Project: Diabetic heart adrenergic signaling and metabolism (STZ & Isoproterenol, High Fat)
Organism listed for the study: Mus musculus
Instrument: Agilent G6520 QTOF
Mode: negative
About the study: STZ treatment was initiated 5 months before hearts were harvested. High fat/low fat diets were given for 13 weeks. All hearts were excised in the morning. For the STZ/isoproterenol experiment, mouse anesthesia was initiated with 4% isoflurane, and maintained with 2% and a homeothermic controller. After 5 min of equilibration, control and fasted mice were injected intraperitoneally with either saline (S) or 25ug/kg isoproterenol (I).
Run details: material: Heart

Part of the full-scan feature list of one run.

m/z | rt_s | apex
846.613 | 1999 | 6.1e2
265.027 | 1999 | 5.7e2
265.146 | 2000 | 8.0e2
157.123 | 2000 | 7.0e2
645.450 | 2001 | 6.9e2
289.062 | 2002 | 1.3e3
302.928 | 2002 | 6.4e2
291.094 | 2003 | 6.0e2
325.026 | 2004 | 1.2e3
234.924 | 2004 | 8.8e2
330.975 | 2004 | 7.2e2
325.184 | 2004 | 5.9e2
248.974 | 2005 | 1.4e3
176.901 | 2005 | 1.2e3
249.041 | 2005 | 8.2e2
177.044 | 2006 | 1.2e3
288.910 | 2007 | 8.2e2
274.053 | 2007 | 7.6e2
325.188 | 2009 | 6.0e2
162.841 | 2010 | 6.0e2
177.040 | 2011 | 9.5e2
724.502 | 2011 | 8.8e2
406.159 | 2012 | 1.1e3
256.239 | 2012 | 7.1e2
265.147 | 2013 | 9.6e2
332.268 | 2013 | 7.0e2
263.006 | 2014 | 1.1e3
232.998 | 2015 | 1.2e3
442.138 | 2015 | 9.3e2
330.919 | 2015 | 8.7e2
120.038 | 2015 | 7.7e2
330.981 | 2015 | 7.5e2
1017.962 | 2015 | 7.1e2
314.904 | 2016 | 6.9e2
141.019 | 2016 | 6.6e2
329.290 | 2016 | 6.3e2
210.929 | 2017 | 8.0e2
318.881 | 2017 | 6.5e2
271.101 | 2018 | 1.1e3
196.907 | 2019 | 7.5e2
293.176 | 2019 | 6.3e2
155.949 | 2019 | 5.7e2
647.470 | 2020 | 7.3e2
227.202 | 2020 | 6.3e2
138.941 | 2020 | 6.0e2
285.098 | 2021 | 1.1e3
214.915 | 2022 | 6.3e2
918.621 | 2022 | 6.0e2
249.038 | 2023 | 6.8e2
380.899 | 2023 | 6.0e2
330.918 | 2025 | 7.5e2
336.902 | 2027 | 9.2e2
285.097 | 2028 | 1.2e3
275.107 | 2028 | 1.1e3
314.905 | 2028 | 6.4e2
292.891 | 2029 | 6.1e2
233.926 | 2032 | 8.2e2
389.310 | 2032 | 6.5e2
130.995 | 2033 | 6.6e2
180.992 | 2034 | 8.2e2
188.940 | 2035 | 7.9e2
234.926 | 2035 | 5.7e2
332.916 | 2036 | 5.9e2
367.243 | 2037 | 1.0e3
135.893 | 2037 | 6.9e2
120.037 | 2038 | 8.0e2
288.912 | 2038 | 7.7e2
330.975 | 2038 | 6.5e2
157.123 | 2040 | 7.7e2
280.903 | 2041 | 6.1e2
327.030 | 2041 | 5.7e2
271.100 | 2043 | 1.2e3
647.463 | 2043 | 8.3e2
233.922 | 2043 | 7.4e2
465.137 | 2043 | 6.7e2
241.217 | 2043 | 6.2e2
234.923 | 2044 | 7.7e2
332.274 | 2044 | 7.7e2
116.072 | 2045 | 6.7e2
380.976 | 2046 | 6.6e2
197.808 | 2047 | 1.2e3
257.927 | 2047 | 1.1e3
291.095 | 2047 | 7.5e2
249.041 | 2048 | 6.6e2
265.029 | 2048 | 6.0e2
274.882 | 2048 | 5.8e2
316.884 | 2049 | 9.0e2
700.500 | 2049 | 7.9e2
613.900 | 2049 | 5.9e2
1161.987 | 2049 | 5.7e2
214.915 | 2050 | 6.5e2
160.842 | 2050 | 6.3e2
259.923 | 2051 | 1.2e3
261.060 | 2051 | 5.7e2
288.909 | 2052 | 7.6e2
318.882 | 2053 | 6.7e2
311.166 | 2054 | 6.1e2
275.107 | 2056 | 1.1e3
196.905 | 2056 | 1.0e3
130.993 | 2056 | 6.3e2
